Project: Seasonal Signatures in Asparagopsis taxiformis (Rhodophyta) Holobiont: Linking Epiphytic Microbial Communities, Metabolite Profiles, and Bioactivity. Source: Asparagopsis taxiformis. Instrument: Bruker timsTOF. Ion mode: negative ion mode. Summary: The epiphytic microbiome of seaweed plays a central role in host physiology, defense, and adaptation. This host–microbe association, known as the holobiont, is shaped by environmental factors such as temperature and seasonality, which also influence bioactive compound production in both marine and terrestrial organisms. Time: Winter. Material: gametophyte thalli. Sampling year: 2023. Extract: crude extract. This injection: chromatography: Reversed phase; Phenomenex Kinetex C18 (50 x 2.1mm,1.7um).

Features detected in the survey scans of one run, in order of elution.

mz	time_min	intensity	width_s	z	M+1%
642.974	7.48	1.3e3	7	-	-
706.923	7.50	1.5e3	8	-	-
515.407	7.52	4.0e3	7	-	-
457.741	7.52	3.7e3	18	-	-
408.790	7.54	1.9e3	4	-	-
406.792	7.54	1.9e3	6	-	-
370.820	7.56	1.5e3	22	-	-
456.866	7.57	2.8e3	6	-	-
369.301	7.59	1.2e3	5	-	-
356.178	7.63	4.2e3	5	-	-
381.232	7.65	3.5e3	4	-	-
419.152	7.65	1.6e3	11	-	-
126.921	7.65	1.4e3	21	-	-
554.347	7.72	3.7e3	7	-	-
898.781	7.74	4.3e3	8	-	-
515.063	7.74	3.6e3	10	-	-
251.202	7.74	3.1e3	10	-	-
806.846	7.74	2.7e3	11	-	-
804.848	7.74	2.6e3	13	-	-
850.796	7.74	2.6e3	6	-	-
517.060	7.74	2.6e3	13	-	-
772.866	7.74	2.5e3	10	-	-
543.814	7.74	2.0e3	11	-	-
642.975	7.74	1.8e3	5	-	-
353.778	7.74	1.3e3	5	-	-
321.210	7.76	3.6e3	5	-	-
534.787	7.76	1.8e3	8	-	-
368.318	7.78	3.2e3	5	-	-
532.790	7.78	1.5e3	6	-	-
357.255	7.80	4.1e3	4	-	-
736.926	7.80	2.0e3	8	-	-
471.757	7.81	2.3e3	16	-	-
299.260	7.81	1.8e3	4	-	-
263.166	7.83	2.7e3	7	-	-
580.363	7.85	2.2e3	7	-	-
184.864	7.85	1.6e3	11	-	-
644.990	7.85	1.5e3	6	-	-
481.308	7.89	3.6e3	15	-	-
247.170	7.89	2.2e3	5	-	-
692.937	7.91	3.0e3	5	-	-
694.935	7.91	2.9e3	5	-	-
540.368	7.91	2.0e3	5	-	-
369.231	7.93	1.6e3	6	-	-
301.218	7.97	3.8e3	7	-	-
257.213	7.97	1.6e3	29	-	-
351.780	7.98	4.1e3	7	-	-
353.779	7.98	4.0e3	6	-	-
557.496	7.98	2.5e3	5	-	-
144.965	7.98	1.5e3	72	-	-
495.324	7.98	1.2e3	7	-	-
537.328	8.01	3.8e3	6	-	-
529.298	8.01	1.9e3	5	-	-
490.827	8.03	3.1e3	7	-	-
459.315	8.03	2.6e3	7	-	-
492.825	8.03	2.1e3	5	-	-
488.830	8.03	1.8e3	5	-	-
557.830	8.05	1.8e3	10	-	-
419.151	8.07	1.9e3	13	-	-
174.841	8.07	1.4e3	9	-	-
367.163	8.08	1.4e3	21	-	-
184.864	8.08	1.3e3	4	-	-
250.145	8.12	3.9e3	5	-	-
485.773	8.12	2.5e3	17	-	-
637.336	8.15	1.9e3	4	-	-
431.689	8.17	1.6e3	4	-	-
877.480	8.19	2.2e3	6	-	-
666.060	8.22	4.1e3	6	-	-
770.885	8.22	3.0e3	6	-	-
595.019	8.22	2.8e3	6	-	-
601.011	8.22	2.7e3	4	-	-
456.274	8.24	4.0e3	6	-	-
860.807	8.24	1.8e3	9	-	-
772.884	8.24	1.6e3	7	-	-
732.894	8.26	2.0e3	8	-	-
768.872	8.26	1.5e3	7	-	-
134.973	8.26	1.1e3	9	-	-
364.286	8.28	1.8e3	7	-	-
311.259	8.28	1.6e3	6	-	-
221.154	8.28	1.2e3	11	-	-
583.513	8.33	2.1e3	8	-	-
429.247	8.33	2.1e3	64	-	-
571.845	8.35	2.0e3	10	-	-
443.142	8.37	2.6e3	55	-	-
433.333	8.37	1.6e3	5	-	-
174.841	8.37	1.3e3	12	-	-
512.326	8.39	1.8e3	10	-	-
547.317	8.43	2.1e3	10	-	-
499.788	8.43	2.0e3	17	-	-
549.296	8.43	1.6e3	8	-	-
345.283	8.43	1.4e3	27	-	-
513.342	8.43	1.3e3	9	-	-
429.691	8.45	2.7e3	5	-	-
361.233	8.45	2.5e3	5	-	-
523.273	8.45	1.8e3	12	-	-
431.689	8.47	4.1e3	5	-	-
511.328	8.47	3.2e3	22	-	-
184.864	8.47	1.3e3	9	-	-
415.091	8.50	4.3e3	5	-	-
437.073	8.50	3.9e3	7	-	-
414.907	8.52	3.5e3	5	-	-
